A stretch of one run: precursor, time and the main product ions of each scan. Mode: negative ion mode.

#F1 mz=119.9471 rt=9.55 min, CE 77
54.421 6
61.988 100

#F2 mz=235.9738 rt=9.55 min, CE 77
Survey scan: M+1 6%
59.014 100
62.934 21
161.146 24
213.075 21

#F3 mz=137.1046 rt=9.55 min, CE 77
99.926 23
137.105 100

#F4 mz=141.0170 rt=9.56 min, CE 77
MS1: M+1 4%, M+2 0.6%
59.014 100

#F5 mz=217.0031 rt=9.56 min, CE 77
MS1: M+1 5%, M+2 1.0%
52.390 2
59.014 100
83.624 2
122.353 2
124.200 2
135.683 2
174.993 28
217.004 7

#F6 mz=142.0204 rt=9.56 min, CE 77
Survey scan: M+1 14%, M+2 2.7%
59.014 100
60.017 92
62.607 14
64.675 12
70.948 15

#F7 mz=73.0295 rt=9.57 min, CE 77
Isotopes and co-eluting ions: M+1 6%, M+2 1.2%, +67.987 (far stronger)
72.932 7
73.030 100

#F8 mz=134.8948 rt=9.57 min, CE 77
71.882 3
99.926 13
133.140 3
134.895 100

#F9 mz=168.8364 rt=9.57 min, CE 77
44.626 75
49.568 92
50.824 74
65.806 97
168.836 100

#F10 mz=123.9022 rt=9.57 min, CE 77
41.657 8
47.905 9
58.528 8
74.129 8
123.902 100

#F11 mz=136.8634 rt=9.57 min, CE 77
64.389 12
108.163 11
136.863 100

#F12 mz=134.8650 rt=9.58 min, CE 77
94.052 4
99.926 14
134.866 100

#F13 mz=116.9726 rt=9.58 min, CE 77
44.094 34
45.683 25
67.782 28
73.030 44
99.926 100

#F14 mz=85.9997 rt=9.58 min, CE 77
40.007 71
56.953 33
62.064 29
68.909 30
75.968 30
86.000 100

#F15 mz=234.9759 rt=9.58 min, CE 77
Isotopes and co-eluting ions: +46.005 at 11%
59.014 100
68.015 33
95.762 34
98.592 29
110.374 34
132.119 27

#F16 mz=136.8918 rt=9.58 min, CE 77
73.948 9
99.927 17
136.892 100

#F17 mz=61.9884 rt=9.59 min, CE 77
45.994 7
61.988 100

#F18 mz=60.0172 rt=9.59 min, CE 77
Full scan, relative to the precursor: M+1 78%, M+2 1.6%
60.017 100

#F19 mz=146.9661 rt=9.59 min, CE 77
45.993 4
61.988 100

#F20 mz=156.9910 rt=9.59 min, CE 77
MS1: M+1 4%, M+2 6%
59.014 100
112.922 5
134.974 4
137.851 4

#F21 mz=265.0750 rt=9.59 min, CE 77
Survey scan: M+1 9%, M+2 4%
59.014 100

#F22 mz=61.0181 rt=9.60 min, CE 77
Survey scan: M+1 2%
61.018 100

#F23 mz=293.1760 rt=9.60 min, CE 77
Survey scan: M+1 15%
60.062 10
220.148 44
221.155 100
236.106 45

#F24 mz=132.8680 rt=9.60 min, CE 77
48.216 5
68.352 5
75.536 4
120.599 5
132.868 100

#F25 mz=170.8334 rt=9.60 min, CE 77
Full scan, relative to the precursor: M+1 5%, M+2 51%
42.128 37
56.051 52
63.406 41
156.721 44
170.834 100

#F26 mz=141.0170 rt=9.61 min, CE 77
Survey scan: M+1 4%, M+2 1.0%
59.014 100

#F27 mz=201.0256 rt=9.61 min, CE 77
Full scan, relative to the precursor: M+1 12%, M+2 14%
59.014 100
85.318 2
157.036 6
201.025 4

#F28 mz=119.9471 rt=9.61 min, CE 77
42.431 7
60.954 7
61.988 100
77.970 8
95.332 7

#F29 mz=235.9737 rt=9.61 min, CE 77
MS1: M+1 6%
56.160 16
59.014 100
66.382 15
85.464 16
95.537 16
151.662 18
211.040 16
218.341 16

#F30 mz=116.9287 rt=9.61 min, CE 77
73.029 11
85.074 8
99.926 34
116.929 100

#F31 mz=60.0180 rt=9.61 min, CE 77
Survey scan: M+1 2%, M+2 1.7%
60.017 100

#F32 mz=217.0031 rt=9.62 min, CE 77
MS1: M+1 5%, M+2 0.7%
55.005 2
59.014 100
60.080 3
174.993 40
217.003 12

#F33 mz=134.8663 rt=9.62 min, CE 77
99.926 17
134.866 100

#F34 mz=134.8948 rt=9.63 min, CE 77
99.926 14
134.895 100

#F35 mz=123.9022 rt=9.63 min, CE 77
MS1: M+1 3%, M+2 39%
72.997 8
123.902 100

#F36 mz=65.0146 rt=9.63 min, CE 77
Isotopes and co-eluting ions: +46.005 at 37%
65.015 100

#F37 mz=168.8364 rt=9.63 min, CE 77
43.494 64
153.794 65
168.837 100

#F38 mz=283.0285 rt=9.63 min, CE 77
59.014 100
78.983 35
177.078 38
201.027 43

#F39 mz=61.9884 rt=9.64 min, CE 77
45.993 7
61.988 100

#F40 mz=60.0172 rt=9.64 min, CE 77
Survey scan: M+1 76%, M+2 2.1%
60.017 100

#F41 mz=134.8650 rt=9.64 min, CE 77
98.010 3
99.926 11
134.866 100

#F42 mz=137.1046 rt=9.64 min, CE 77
51.987 20
72.945 16
94.981 26
137.105 100

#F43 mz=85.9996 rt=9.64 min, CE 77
40.007 74
57.748 31
59.199 33
86.000 100

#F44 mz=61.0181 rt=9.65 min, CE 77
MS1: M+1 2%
61.018 100

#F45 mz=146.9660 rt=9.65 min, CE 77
45.994 5
61.988 100

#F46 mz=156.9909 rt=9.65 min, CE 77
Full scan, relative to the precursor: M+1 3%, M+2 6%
59.014 100
76.816 4
84.889 4
106.681 5
122.276 5
143.718 5

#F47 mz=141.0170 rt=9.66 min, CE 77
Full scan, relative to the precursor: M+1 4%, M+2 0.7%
59.014 100

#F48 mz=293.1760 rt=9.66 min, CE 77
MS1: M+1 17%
55.055 10
71.014 9
108.120 9
220.147 51
221.156 100
236.106 53

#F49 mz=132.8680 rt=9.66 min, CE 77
61.523 6
61.848 4
67.681 4
132.868 100

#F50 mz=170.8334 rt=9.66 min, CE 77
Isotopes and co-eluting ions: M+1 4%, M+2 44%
40.326 37
40.383 41
40.599 39
52.439 35
170.834 100

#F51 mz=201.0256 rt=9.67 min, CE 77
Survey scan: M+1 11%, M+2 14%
59.014 100
157.036 7
201.026 10

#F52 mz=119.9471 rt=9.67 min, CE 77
50.999 7
61.988 100
89.096 7

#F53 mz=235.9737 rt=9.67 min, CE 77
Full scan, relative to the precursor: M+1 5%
59.014 100
165.074 17
165.452 17
188.570 19

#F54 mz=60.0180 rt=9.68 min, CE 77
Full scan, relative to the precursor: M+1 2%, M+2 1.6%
59.014 1
60.017 100

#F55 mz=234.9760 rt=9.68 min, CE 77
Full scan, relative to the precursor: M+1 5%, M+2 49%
59.014 100
60.582 25
61.472 25
63.314 28
181.236 27

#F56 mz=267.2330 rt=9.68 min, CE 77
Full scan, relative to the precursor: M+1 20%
59.728 38
72.329 34
85.357 41
198.478 35
235.347 36
267.235 100

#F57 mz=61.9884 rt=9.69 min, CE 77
45.994 7
61.988 100

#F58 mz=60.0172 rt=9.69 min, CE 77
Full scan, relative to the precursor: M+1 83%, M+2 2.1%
60.017 100

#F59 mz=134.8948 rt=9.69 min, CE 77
65.014 4
99.926 14
108.052 3
113.125 4
126.980 4
134.895 100

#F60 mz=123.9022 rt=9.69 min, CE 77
55.633 8
60.415 9
79.658 9
83.910 9
89.651 7
90.081 8
108.465 8
123.902 100

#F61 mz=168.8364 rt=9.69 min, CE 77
64.388 72
70.717 74
87.396 76
101.666 67
140.591 67
154.577 79
168.837 100

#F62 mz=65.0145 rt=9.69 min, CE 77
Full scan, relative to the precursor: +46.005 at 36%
44.248 6
65.015 100

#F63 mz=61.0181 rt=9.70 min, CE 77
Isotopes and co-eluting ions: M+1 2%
61.018 100

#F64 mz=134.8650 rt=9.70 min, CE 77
99.926 13
134.866 100

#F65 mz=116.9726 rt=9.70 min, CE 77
45.050 24
77.971 21
99.926 100

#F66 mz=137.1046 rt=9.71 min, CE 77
41.028 20
58.892 16
137.105 100

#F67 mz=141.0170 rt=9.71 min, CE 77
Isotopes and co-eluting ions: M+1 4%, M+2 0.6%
59.014 100

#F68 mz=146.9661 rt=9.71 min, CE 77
45.994 5
61.988 100

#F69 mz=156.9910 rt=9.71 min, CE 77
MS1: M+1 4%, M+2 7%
42.664 4
59.014 100
62.343 4

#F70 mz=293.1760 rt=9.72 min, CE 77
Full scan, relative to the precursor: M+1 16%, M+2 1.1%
220.147 70
221.155 100
236.105 59
279.977 10

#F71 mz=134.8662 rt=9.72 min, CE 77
71.112 4
95.327 4
99.926 12
134.866 100

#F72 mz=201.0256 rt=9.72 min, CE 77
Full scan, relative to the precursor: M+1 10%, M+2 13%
59.014 100
157.036 7
201.026 6

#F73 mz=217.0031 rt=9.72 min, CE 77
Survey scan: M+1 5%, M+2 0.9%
59.014 100
94.935 2
174.993 26
196.162 2
217.004 9

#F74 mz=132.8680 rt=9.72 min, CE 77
52.265 4
78.044 4
82.690 4
132.868 100

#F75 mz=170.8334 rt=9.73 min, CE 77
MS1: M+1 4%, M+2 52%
53.601 60
61.605 58
62.668 51
105.629 50
170.833 100

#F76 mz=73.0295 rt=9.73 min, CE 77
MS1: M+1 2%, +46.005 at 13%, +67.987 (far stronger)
52.441 5
73.030 100

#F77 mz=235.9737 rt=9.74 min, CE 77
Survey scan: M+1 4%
59.014 100
75.817 18
86.342 20
109.067 21
184.762 20
186.325 20

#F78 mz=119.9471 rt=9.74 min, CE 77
46.005 8
61.988 100
74.953 8
77.969 9
84.101 9

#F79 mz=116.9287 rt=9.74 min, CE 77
71.050 8
73.030 17
99.926 29
116.929 100

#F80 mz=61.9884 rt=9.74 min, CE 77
45.994 6
61.988 100

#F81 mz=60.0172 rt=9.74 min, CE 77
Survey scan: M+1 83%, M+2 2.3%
60.017 100

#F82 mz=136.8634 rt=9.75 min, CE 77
53.068 11
93.028 11
136.863 100

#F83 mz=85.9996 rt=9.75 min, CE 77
40.007 74
65.979 40
76.434 29
86.000 100

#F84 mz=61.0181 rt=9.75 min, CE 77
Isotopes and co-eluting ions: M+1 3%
61.018 100

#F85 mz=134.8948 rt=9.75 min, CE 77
82.983 4
99.926 13
115.107 4
134.895 100

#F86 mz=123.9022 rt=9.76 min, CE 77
43.749 7
54.101 7
73.561 7
123.902 100

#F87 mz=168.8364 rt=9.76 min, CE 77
42.818 32
46.263 33
52.021 40
60.100 35
66.738 41
69.975 34
90.793 37
168.837 100

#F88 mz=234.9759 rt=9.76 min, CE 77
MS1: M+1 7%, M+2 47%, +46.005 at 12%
59.014 100
69.875 32
83.331 34
95.043 41
108.294 32
160.163 36
176.520 43

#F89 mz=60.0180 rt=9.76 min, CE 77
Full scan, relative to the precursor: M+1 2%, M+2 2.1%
60.017 100

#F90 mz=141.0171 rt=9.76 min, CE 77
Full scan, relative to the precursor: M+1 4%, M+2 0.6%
59.014 100

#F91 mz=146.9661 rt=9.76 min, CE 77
45.993 5
61.988 100

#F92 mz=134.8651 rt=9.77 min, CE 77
99.926 12
119.114 4
134.866 100

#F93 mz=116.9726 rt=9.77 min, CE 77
73.030 38
75.791 20
98.216 20
99.926 100

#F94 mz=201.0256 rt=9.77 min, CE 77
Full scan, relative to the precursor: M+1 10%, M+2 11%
59.014 100
157.036 7
159.015 2
201.026 9

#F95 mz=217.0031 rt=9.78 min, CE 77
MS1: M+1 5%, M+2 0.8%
59.014 100
174.993 35
217.004 9

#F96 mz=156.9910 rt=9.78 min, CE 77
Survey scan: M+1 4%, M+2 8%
48.948 4
59.014 100
67.084 4

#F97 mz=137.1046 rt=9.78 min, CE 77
50.585 12
63.740 16
95.452 13
116.433 12
137.105 100

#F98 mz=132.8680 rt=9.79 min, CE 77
44.895 3
122.823 4
132.868 100

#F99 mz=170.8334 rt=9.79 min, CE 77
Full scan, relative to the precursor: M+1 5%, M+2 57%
52.192 33
77.188 32
78.779 33
81.159 36
91.146 32
104.199 36
170.834 100

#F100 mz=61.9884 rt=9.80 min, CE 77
45.994 6
61.988 100

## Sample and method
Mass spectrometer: Thermo Orbitrap Exploris 240
This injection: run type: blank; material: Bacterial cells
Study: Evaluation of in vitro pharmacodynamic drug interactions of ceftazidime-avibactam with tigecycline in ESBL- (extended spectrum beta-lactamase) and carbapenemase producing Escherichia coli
